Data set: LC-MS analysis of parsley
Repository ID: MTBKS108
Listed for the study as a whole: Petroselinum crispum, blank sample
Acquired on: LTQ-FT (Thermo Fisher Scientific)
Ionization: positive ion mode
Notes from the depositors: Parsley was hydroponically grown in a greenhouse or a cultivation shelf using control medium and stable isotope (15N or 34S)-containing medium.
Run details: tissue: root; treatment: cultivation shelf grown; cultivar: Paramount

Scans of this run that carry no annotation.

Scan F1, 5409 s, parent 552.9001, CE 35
mz,intensity
297.0895,119
404.4183,213
405.3867,584
417.3267,292
418.3827,511
423.3821,138
492.6812,131
493.6021,124
495.5255,139
507.4542,201
516.3204,129
517.2224,162
534.4142,999
535.4124,410

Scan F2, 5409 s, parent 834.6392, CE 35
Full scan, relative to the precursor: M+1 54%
mz,intensity
419.3685,116
496.4706,999

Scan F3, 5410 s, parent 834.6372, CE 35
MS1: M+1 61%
mz,intensity
419.3118,104
437.1820,11
496.4644,999
816.5183,21

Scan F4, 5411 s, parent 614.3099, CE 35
mz,intensity
326.3685,163
379.2186,149
409.4363,223
423.2186,172
424.7938,181
450.7802,182
483.4084,353
494.4239,210
567.5640,189
568.3686,234
583.6026,318
595.4736,943
596.5118,999
597.3726,314

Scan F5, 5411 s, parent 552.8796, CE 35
mz,intensity
404.3897,318
405.2766,682
411.4240,423
418.4084,999
424.3674,232
465.3779,250
477.5622,236
490.7611,299
506.3436,495
507.4216,305
511.1639,233
518.2357,267
534.5516,956
535.5125,783

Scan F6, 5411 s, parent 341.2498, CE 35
mz,intensity
121.0174,18
135.0413,20
143.0091,31
158.9215,28
169.1147,16
173.0059,26
183.0760,14
187.1133,20
211.1896,14
247.2417,26
295.2878,29
305.3460,39
313.3628,13
323.2174,999

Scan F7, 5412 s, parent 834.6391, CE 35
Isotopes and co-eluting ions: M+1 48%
mz,intensity
419.4482,128
437.4418,13
496.4468,999
816.4532,19

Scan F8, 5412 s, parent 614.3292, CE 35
mz,intensity
286.3076,390
407.4202,218
462.9843,203
514.5527,346
540.5991,192
553.4413,211
568.1917,302
568.9972,205
570.3198,216
579.5762,247
581.8657,199
595.3538,393
596.4555,999
597.5061,269

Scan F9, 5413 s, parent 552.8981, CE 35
mz,intensity
181.1078,178
303.2509,181
381.3446,208
405.3041,522
417.6672,523
418.4346,750
493.4709,258
495.3572,224
496.4177,217
503.3585,233
506.6588,197
507.4216,178
534.4511,848
535.5284,999

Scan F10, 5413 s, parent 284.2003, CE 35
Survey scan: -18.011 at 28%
mz,intensity
129.9613,249
156.0849,397
157.0683,999
157.9901,121
172.0309,63
186.1308,118
199.1291,79
200.0598,138
242.1953,63
248.2421,119
254.2971,87
256.2518,468
266.2373,272
267.1727,99

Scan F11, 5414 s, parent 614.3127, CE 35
mz,intensity
284.1768,199
459.2316,229
514.6168,251
538.3913,180
539.4832,203
540.6020,179
550.0499,311
554.3038,274
568.6418,329
578.3931,271
585.0606,183
595.4293,774
596.3953,999
597.4774,584

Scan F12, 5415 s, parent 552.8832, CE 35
mz,intensity
383.1797,165
405.4531,686
406.3586,169
409.2235,155
417.2418,312
418.3118,361
423.1479,224
492.4754,229
493.3079,183
495.3546,225
507.2828,206
516.3674,340
534.5245,999
535.4762,794

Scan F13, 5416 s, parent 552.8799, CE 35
mz,intensity
197.1094,155
354.9875,135
381.0704,149
403.4296,269
405.2747,469
417.2759,228
418.2973,300
421.4203,154
423.3560,202
507.3983,226
516.6251,191
524.3265,152
534.4020,999
535.3495,632

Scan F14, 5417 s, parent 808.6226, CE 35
mz,intensity
419.3133,63
483.5040,29
496.4515,308
515.3113,26
540.5247,22
612.3036,28
643.3758,108
661.2971,196
679.3806,19
715.3605,91
733.5349,60
746.6437,24
772.4451,34
790.3637,999

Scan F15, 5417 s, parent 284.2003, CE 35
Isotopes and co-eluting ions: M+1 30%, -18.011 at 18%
mz,intensity
130.0629,225
156.0074,304
157.0264,999
158.0808,87
172.0665,60
186.1843,120
199.0775,67
200.1237,134
242.2071,70
248.2819,150
254.2252,66
256.2477,573
266.1987,240
267.2111,105

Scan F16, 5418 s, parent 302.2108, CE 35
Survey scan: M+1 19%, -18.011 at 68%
mz,intensity
160.0189,116
163.9527,275
174.0527,218
178.0790,114
186.0546,226
190.1384,398
200.0690,183
202.0709,999
203.0626,361
204.1294,859
216.0736,133
218.1956,334
272.2247,534
284.2277,253

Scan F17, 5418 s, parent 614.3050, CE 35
mz,intensity
284.2759,384
383.2648,240
389.2847,309
477.2542,244
482.7703,250
484.4941,229
514.6046,561
540.1630,228
567.5581,564
578.5034,354
582.5109,409
595.5750,928
596.4584,999
597.3312,531

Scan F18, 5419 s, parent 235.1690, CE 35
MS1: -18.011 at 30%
mz,intensity
118.9796,84
121.0367,301
125.0374,91
133.1185,95
137.0467,104
141.0411,92
147.0725,78
175.1694,468
176.9999,85
179.1375,445
189.1856,745
199.2236,78
207.2133,98
217.1401,999

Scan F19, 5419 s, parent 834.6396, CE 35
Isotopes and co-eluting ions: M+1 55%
mz,intensity
419.3887,112
420.5139,26
437.5176,11
478.4905,14
496.4458,999
497.4343,261
817.4606,11

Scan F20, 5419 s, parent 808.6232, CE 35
mz,intensity
419.4536,76
483.4172,21
496.5275,418
517.5352,25
558.5633,20
612.2703,23
643.5744,119
661.3282,151
679.3068,38
687.4476,21
715.5529,95
733.4037,53
746.8212,26
790.3619,999

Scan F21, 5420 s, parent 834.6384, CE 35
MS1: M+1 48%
mz,intensity
419.4512,102
420.4660,27
437.4046,11
478.4467,17
496.4806,999
497.5594,254

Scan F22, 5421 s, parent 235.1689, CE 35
mz,intensity
119.0797,68
121.0927,236
124.9926,100
133.0412,81
137.0244,100
141.0483,77
151.0342,66
165.1169,71
175.0668,383
177.1389,76
179.1293,395
189.1240,694
193.0137,72
217.1097,999

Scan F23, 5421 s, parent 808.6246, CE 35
mz,intensity
419.3663,68
437.4770,23
483.4726,27
496.4568,566
612.5079,32
643.4324,123
661.2891,187
679.2529,28
687.5368,51
715.4526,92
733.3026,66
746.5809,24
772.3777,60
790.4106,999

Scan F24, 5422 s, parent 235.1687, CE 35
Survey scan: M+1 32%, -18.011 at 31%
mz,intensity
119.0948,93
121.0401,271
125.0951,69
133.1107,83
137.0926,107
141.0506,102
147.0893,95
151.0571,74
165.1785,85
175.1631,422
179.1247,455
189.1963,755
193.1969,71
217.1269,999

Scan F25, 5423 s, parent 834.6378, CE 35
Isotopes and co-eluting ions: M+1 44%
mz,intensity
419.3579,100
420.4180,30
437.3035,10
478.3993,12
496.4815,999
497.4814,265
817.5417,15

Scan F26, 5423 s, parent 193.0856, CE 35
mz,intensity
105.0437,14
107.0133,50
133.0565,19
134.9875,281
148.0544,21
151.1053,10
162.9832,559
164.9985,999
175.0734,18

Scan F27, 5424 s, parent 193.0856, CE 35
mz,intensity
105.0623,14
106.9528,53
133.0950,17
135.1008,272
137.0382,15
148.0775,24
163.0088,610
164.9964,999
175.0840,20

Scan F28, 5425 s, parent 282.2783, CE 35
mz,intensity
95.0834,48
109.0424,48
135.0723,80
149.1172,87
163.2005,90
177.1028,70
184.1893,79
198.1829,51
210.1530,81
212.1414,52
236.2138,160
247.2624,890
264.1498,58
265.2343,999

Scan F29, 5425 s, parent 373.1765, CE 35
mz,intensity
142.0257,127
184.0310,999
273.2645,56
296.3078,76
313.3183,71
326.2450,96
328.2625,72
329.2346,42
337.3269,42
344.4073,68
345.3927,60
354.3659,227
355.3038,237
356.4308,44

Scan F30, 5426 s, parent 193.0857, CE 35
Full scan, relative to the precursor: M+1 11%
mz,intensity
105.0614,15
106.9396,49
133.0335,20
135.0010,278
136.9998,14
148.0386,16
151.1045,10
163.0964,538
165.0807,999

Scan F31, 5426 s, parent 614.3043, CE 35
mz,intensity
283.9066,287
286.2807,441
504.4030,178
514.5192,999
530.5623,203
545.0156,219
549.0980,219
555.5052,177
577.4406,303
582.7681,268
585.1165,273
595.4101,719
596.5552,817
597.3115,306

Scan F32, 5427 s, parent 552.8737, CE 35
mz,intensity
355.0900,241
365.3163,201
404.4468,262
405.3843,877
407.2766,156
493.3392,145
495.3906,202
507.1108,154
516.4547,132
517.2563,160
518.6312,134
522.6114,147
534.5139,999
535.4042,637

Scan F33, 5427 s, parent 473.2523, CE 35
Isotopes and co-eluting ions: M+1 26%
mz,intensity
193.1520,130
301.2800,78
311.2211,170
329.1982,569
373.3180,73
391.3940,137
393.2979,96
403.3002,999
419.2602,295
421.2762,526
436.7373,108
437.3595,532
454.4686,134
455.2707,396

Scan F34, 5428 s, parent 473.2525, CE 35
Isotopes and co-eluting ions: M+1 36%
mz,intensity
193.1574,57
301.2963,106
311.2691,110
329.2365,530
373.2953,95
391.3655,90
393.3509,75
403.3040,999
409.2313,59
419.2810,173
420.7651,92
421.3938,342
437.3758,521
455.2883,365

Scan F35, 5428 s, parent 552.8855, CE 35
mz,intensity
309.8624,122
403.4142,213
404.3500,243
405.3604,591
406.3424,130
417.4990,171
423.4263,242
465.3419,160
507.4915,213
523.0644,148
525.3091,172
534.4938,999
535.4478,629
536.3154,139

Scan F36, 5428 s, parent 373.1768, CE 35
mz,intensity
138.8590,40
142.0137,144
184.0872,999
273.2582,105
296.2077,81
326.1798,95
330.2993,103
331.1819,40
340.8194,42
344.2919,46
345.2835,59
354.3615,389
355.3081,298
356.3299,76

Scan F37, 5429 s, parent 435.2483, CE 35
mz,intensity
144.0370,100
239.1741,55
241.2142,301
249.1246,95
267.0844,999
307.2792,69
323.2139,66
337.3268,85
377.2743,55
399.2794,53
405.3387,43
407.3833,73
416.7404,126
417.3776,242

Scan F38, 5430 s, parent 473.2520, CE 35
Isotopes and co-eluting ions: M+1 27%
mz,intensity
193.0675,65
301.2361,60
311.2000,125
329.1746,511
373.3126,64
391.2433,86
393.4724,65
403.3642,999
409.3569,54
419.3086,212
421.2328,433
437.3562,532
454.4684,76
455.2625,315

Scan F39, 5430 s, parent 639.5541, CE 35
mz,intensity
205.0785,129
369.3072,170
371.2464,139
387.2958,484
389.3881,919
406.9179,664
447.2637,151
467.4178,134
593.3301,128
595.6175,135
611.6767,271
620.7675,585
621.5540,999
622.5709,153

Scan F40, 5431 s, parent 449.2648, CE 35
mz,intensity
168.9789,54
302.2238,116
303.2252,75
337.2281,167
349.3000,56
389.3954,158
391.3193,244
403.2035,100
413.4440,82
418.2567,60
420.2899,69
425.7154,56
431.2870,999
432.3413,80

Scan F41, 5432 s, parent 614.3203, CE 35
mz,intensity
242.1927,125
284.3276,315
286.2682,603
455.2059,101
480.2391,97
514.5345,999
515.6157,117
530.4731,209
553.4724,135
577.8632,127
584.6631,128
595.7072,559
596.5630,519
597.3952,169

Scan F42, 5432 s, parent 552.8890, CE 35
mz,intensity
381.3985,152
404.4009,212
405.3239,999
411.4077,184
489.2736,197
492.6890,239
495.0358,191
505.6837,187
507.2894,399
516.2726,186
534.4334,646
535.4827,721
536.4246,310
543.2588,158

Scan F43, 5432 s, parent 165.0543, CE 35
mz,intensity
68.9570,66
77.0812,213
78.9598,629
80.9990,158
90.9502,74
95.1001,90
106.8786,999
109.0379,144
121.9973,95
123.0506,186
135.0222,616
137.0930,626
147.0738,307
149.9971,111

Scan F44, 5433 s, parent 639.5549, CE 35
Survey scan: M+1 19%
mz,intensity
369.4136,161
371.2745,119
387.1696,290
388.0977,111
389.2187,534
406.7870,715
409.3213,104
447.2259,140
456.6663,103
575.1731,104
579.5572,179
611.7805,183
620.6185,371
621.6218,999

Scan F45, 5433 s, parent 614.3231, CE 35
mz,intensity
284.2043,367
286.3439,393
514.5413,991
515.5904,137
553.4166,211
567.6345,236
568.3419,199
569.6753,130
578.0395,155
579.2090,132
584.7475,163
595.5193,520
596.5695,999
597.6843,159

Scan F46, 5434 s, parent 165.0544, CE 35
mz,intensity
68.9302,53
77.0443,60
78.9738,527
81.0484,78
91.0336,65
105.0121,60
107.0316,999
108.9638,108
122.0612,172
123.0222,132
134.9966,523
137.0353,512
146.9633,340
150.0281,94

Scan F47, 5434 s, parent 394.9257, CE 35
mz,intensity
134.0392,134
216.1535,169
257.1731,159
270.2667,202
288.2688,693
289.2242,129
312.2641,170
335.2682,166
348.2833,372
349.3015,250
366.2839,999
367.3387,320
376.3383,869
377.3641,625

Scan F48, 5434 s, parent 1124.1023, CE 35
mz,intensity
426.4857,326
427.6905,335
524.3275,593
620.5618,343
737.4489,407
791.0332,999
975.5920,394
977.1478,325
991.3986,504
1065.9365,391
1069.1437,441
1079.3284,446
1091.5228,603
1105.7188,621

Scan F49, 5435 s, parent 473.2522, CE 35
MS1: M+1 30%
mz,intensity
236.2039,117
311.2426,44
329.1823,198
330.2809,72
391.3251,45
403.2774,268
404.3852,221
419.3576,69
421.3587,123
422.2819,98
437.2540,199
438.3154,153
455.2411,159
456.4500,999

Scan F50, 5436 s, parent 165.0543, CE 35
mz,intensity
68.9834,63
78.9816,703
81.0318,134
94.9063,82
105.0533,96
106.9188,999
109.0299,220
119.0475,111
122.0491,227
123.0309,222
135.0277,949
137.1024,724
146.9937,248
150.1783,131

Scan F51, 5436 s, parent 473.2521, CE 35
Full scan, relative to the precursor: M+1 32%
mz,intensity
193.1734,22
236.2080,126
311.2039,22
329.2447,75
330.2962,87
403.1619,99
404.3791,269
420.3642,50
421.4938,43
422.3959,95
437.3248,70
438.2602,150
455.3469,68
456.4576,999

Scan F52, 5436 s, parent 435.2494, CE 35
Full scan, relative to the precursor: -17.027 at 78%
mz,intensity
143.9784,110
239.1812,72
241.2242,282
243.1169,32
249.0358,85
267.0938,999
307.2741,39
316.2689,50
323.2486,43
337.3154,84
377.3394,64
405.4001,65
407.4420,86
417.3737,217

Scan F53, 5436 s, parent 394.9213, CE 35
mz,intensity
243.1686,187
270.2764,195
288.2190,776
289.3302,197
335.2670,205
336.2971,164
337.3081,203
348.3096,593
349.2973,319
350.2626,170
366.3276,689
367.3772,360
376.2752,999
377.2831,879

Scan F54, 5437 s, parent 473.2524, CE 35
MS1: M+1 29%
mz,intensity
193.1972,23
236.2094,125
312.3298,32
329.1833,108
330.3509,110
403.3343,117
404.3160,274
420.4844,58
421.2974,50
422.3209,122
437.3823,94
438.2823,124
455.2346,99
456.4685,999

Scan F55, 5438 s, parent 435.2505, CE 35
mz,intensity
144.0799,100
239.1482,49
241.1524,303
249.0891,94
267.0710,999
316.3284,53
323.1763,53
337.1982,64
377.4220,50
399.3443,50
405.3264,73
407.3942,60
416.4622,55
417.3403,215

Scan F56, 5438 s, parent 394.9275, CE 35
mz,intensity
246.2119,175
257.2361,156
270.1546,265
288.3242,703
335.2179,193
337.3893,166
348.2498,600
349.3569,289
352.3109,160
365.7243,258
366.3366,999
367.3070,310
376.3494,992
377.3304,683

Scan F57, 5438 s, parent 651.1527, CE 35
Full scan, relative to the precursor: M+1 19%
mz,intensity
271.0576,999
309.0859,17
403.2145,36
417.2972,21
433.2602,59
475.0485,64
519.2693,594
565.2084,63
591.5010,22
604.4195,21
607.5933,17
618.9109,20
632.5198,148
633.5891,110

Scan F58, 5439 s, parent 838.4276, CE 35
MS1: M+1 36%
mz,intensity
489.4427,44
497.4924,62
498.4722,78
499.4606,147
531.4373,307
606.4387,31
677.5336,757
691.4390,266
709.4730,999
763.5163,251
777.5821,65
794.5753,65
806.5985,50
820.5911,140

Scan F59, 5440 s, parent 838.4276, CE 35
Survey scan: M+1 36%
mz,intensity
531.4642,310
532.5815,97
677.4866,689
678.6270,381
691.5256,209
692.5331,153
709.4454,999
710.4337,543
763.5158,266
764.5756,136
777.5646,59
806.5463,66
820.5222,100
821.5422,105

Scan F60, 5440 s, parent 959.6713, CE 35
mz,intensity
321.6718,131
497.5630,133
562.2322,203
691.5665,158
699.7159,132
705.8713,128
722.1386,186
787.7758,151
814.0219,177
896.6180,148
914.0138,217
923.3027,148
940.8651,335
941.6434,999

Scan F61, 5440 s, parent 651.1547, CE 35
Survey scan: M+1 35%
mz,intensity
271.0782,999
403.1352,27
433.2471,49
461.3363,17
475.1270,45
508.0173,18
519.1761,675
563.6740,25
565.1579,50
605.5453,20
614.5632,19
619.5561,23
632.4982,101
633.3895,126

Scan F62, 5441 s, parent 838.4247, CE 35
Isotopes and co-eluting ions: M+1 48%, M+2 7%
mz,intensity
489.4684,44
497.6089,46
498.3932,56
499.4928,53
531.5430,334
677.5010,670
691.4426,252
709.3806,999
763.6031,271
777.6629,52
794.8084,42
806.5377,59
819.8053,51
820.6033,99

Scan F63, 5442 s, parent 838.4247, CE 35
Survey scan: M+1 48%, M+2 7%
mz,intensity
531.4595,301
532.4092,89
677.5080,702
678.5265,254
691.5099,227
692.4461,89
709.4370,999
710.5168,322
763.5179,279
764.5070,131
794.7005,58
806.4883,64
820.5247,92
821.4642,51

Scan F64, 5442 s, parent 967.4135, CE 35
mz,intensity
585.3588,152
698.7607,488
701.9123,140
720.6474,181
793.7023,279
820.3271,188
877.5881,194
920.9662,191
921.7487,148
930.4457,131
948.6705,999
949.6032,477
950.6521,193
957.9324,129

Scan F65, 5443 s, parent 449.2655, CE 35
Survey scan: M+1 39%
mz,intensity
263.3162,98
291.3226,74
321.2156,77
337.2855,244
349.1569,70
375.4389,95
390.2345,76
391.3072,326
405.4560,79
413.3676,76
421.5071,146
431.2803,999
432.3036,117
440.7383,84

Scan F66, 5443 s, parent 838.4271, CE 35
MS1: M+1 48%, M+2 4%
mz,intensity
489.5188,30
498.5217,43
499.4985,54
531.4835,328
606.3908,44
677.4919,697
691.4583,304
709.4271,999
763.5165,275
777.6448,40
794.5295,61
806.5515,58
819.5045,27
820.5262,66

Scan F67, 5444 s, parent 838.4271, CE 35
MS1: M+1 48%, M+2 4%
mz,intensity
531.4521,326
532.4975,100
677.5284,662
678.5533,227
691.4490,225
692.5209,108
709.4208,999
710.5300,293
763.4734,266
764.5419,87
777.6430,55
806.5385,54
820.4836,89
821.5859,58

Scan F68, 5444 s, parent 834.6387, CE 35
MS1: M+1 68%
mz,intensity
419.4382,105
437.4812,11
478.4642,16
496.4584,999
817.2894,12

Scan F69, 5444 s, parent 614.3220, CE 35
mz,intensity
284.3025,154
286.2863,242
381.2724,154
483.1807,131
510.6039,208
514.5937,267
533.3784,136
553.2391,156
567.8026,183
578.4733,227
595.5135,999
596.4694,768
597.5718,246
605.5369,132

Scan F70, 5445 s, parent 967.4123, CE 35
mz,intensity
343.2699,245
582.7117,266
613.2975,308
619.0330,271
740.3174,336
750.6725,268
822.0734,274
861.0240,495
916.6795,288
920.8502,283
934.0416,304
939.8588,344
948.5897,999
949.4584,271

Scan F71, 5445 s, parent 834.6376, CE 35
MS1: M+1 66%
mz,intensity
419.4446,98
478.5684,17
496.4689,999
816.5490,30

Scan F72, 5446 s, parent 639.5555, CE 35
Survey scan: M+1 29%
mz,intensity
369.3533,106
371.3932,170
387.2112,231
389.3474,393
406.6556,284
407.3361,94
441.1945,85
509.1971,132
579.6940,125
593.1170,118
603.5642,168
611.6115,140
620.8510,271
621.4835,999

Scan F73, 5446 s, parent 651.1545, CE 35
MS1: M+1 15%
mz,intensity
271.0889,999
401.2833,30
403.1818,40
409.2872,29
433.3137,55
463.4202,28
475.2623,50
518.6615,37
519.2739,639
565.2319,70
590.7213,31
607.4265,26
632.4656,70
633.3988,191

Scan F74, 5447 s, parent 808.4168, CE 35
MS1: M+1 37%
mz,intensity
313.2854,73
416.3429,30
419.4467,202
496.4752,999
501.4662,47
661.4423,48
678.3231,34
679.4109,82
715.5068,74
763.5690,31
772.2637,29
789.5977,110
790.5766,563
792.3861,30

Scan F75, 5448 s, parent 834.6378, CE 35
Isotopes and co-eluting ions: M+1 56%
mz,intensity
419.3085,90
478.3990,13
496.4617,999
816.2938,36
817.2803,37

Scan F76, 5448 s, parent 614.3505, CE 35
mz,intensity
333.3704,201
415.4299,221
422.2275,177
513.5598,254
514.5568,250
525.9883,288
530.6567,208
537.2000,184
553.4966,331
567.5726,244
575.6906,211
595.4355,986
596.5231,999
597.4344,520

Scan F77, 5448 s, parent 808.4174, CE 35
mz,intensity
308.1007,42
313.3830,82
419.3540,138
496.5414,999
540.4321,50
643.5582,56
661.4589,89
679.4437,50
705.7770,37
715.4886,82
733.3604,51
772.4904,45
789.7185,175
790.5560,501

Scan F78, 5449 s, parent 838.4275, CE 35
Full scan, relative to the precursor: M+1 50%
mz,intensity
531.4509,131
532.4822,233
677.4926,99
678.5317,557
679.6082,167
692.4790,231
693.4984,100
709.5078,210
710.4439,999
711.4375,283
764.5329,333
765.5616,105
821.5192,111
822.5253,60

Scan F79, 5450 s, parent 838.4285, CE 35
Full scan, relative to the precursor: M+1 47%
mz,intensity
531.5734,170
532.4623,312
677.7120,162
678.5613,584
679.6058,270
692.5845,214
693.4158,137
709.5048,198
710.4426,999
711.5372,376
764.6461,245
765.6465,114
821.4959,90
822.5280,110

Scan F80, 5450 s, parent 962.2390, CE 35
mz,intensity
435.3054,282
476.4299,220
632.9005,236
655.9603,243
787.8066,342
799.3013,284
873.7518,246
907.6381,296
913.6209,246
914.9692,208
925.7134,222
943.7219,999
944.3348,423
945.2311,317

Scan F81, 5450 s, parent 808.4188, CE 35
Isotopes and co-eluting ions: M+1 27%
mz,intensity
313.3445,47
419.5023,189
496.4840,999
501.4864,80
558.4140,43
612.6475,48
625.4230,48
643.5732,43
661.4708,87
679.3453,45
715.5101,57
772.4138,72
789.9409,306
790.5412,595

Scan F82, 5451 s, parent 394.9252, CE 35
mz,intensity
288.3039,165
302.3514,155
311.2696,120
317.3589,132
335.2390,177
336.4076,133
337.3494,220
348.2293,818
349.3487,291
351.3164,102
353.2107,140
366.3991,128
376.3347,827
377.3238,999

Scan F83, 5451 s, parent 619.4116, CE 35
mz,intensity
409.2970,673
410.3732,374
411.2849,264
425.3810,733
477.4680,318
478.3820,278
544.5818,77
559.6710,90
573.4748,165
574.5440,84
575.6326,82
587.4805,159
600.5462,728
601.3865,999

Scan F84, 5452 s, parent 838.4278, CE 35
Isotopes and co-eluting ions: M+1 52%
mz,intensity
531.3605,156
532.4312,246
677.7624,142
678.5541,589
679.5972,240
692.5482,276
693.4927,108
709.6941,256
710.4626,999
711.5244,359
764.4977,300
765.5574,106
821.5225,128
822.5391,125

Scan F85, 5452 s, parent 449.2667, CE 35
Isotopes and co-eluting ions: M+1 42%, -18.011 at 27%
mz,intensity
333.0528,57
337.2672,331
361.4251,46
387.1358,101
389.4557,144
390.2340,46
391.2404,165
403.0887,147
413.4469,48
417.4568,72
420.4270,55
421.3609,52
431.3346,999
440.4123,60

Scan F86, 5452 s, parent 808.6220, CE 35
mz,intensity
308.1591,136
313.3631,96
419.3770,166
483.5503,56
496.4648,999
540.3917,49
612.5894,94
661.4903,166
679.2878,117
715.6141,115
733.6541,52
748.6171,55
772.4268,123
790.3906,962

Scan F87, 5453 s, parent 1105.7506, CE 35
mz,intensity
389.0873,411
437.2000,771
450.4248,501
480.4571,480
483.3884,446
737.9392,450
740.7527,406
853.6150,571
951.3877,698
1029.6267,632
1030.3071,450
1051.9751,431
1060.1862,884
1062.2065,999

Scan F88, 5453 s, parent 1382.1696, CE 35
mz,intensity
563.4213,159
666.6912,260
669.5891,999
684.5919,109
1108.7156,158
1204.3828,436
1281.7163,729
1336.0013,381
1339.2762,463
1345.9611,580
1363.0493,538
1363.7712,593

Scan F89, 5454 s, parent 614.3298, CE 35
mz,intensity
323.2620,133
353.3903,126
409.3958,170
424.3237,179
539.5681,193
540.2867,143
546.9380,161
553.4922,218
554.5271,204
569.6727,160
583.4003,227
595.4214,603
596.4848,999
597.3366,305

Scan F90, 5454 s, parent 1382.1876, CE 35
mz,intensity
635.3033,671
1321.0321,183
1363.5872,999

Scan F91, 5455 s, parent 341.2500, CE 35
mz,intensity
104.9599,33
121.0447,28
135.0973,38
142.9405,26
159.0857,23
169.0882,39
173.0668,41
187.1062,31
295.3367,34
299.2259,27
305.2954,46
312.7065,21
313.3290,31
323.2680,999
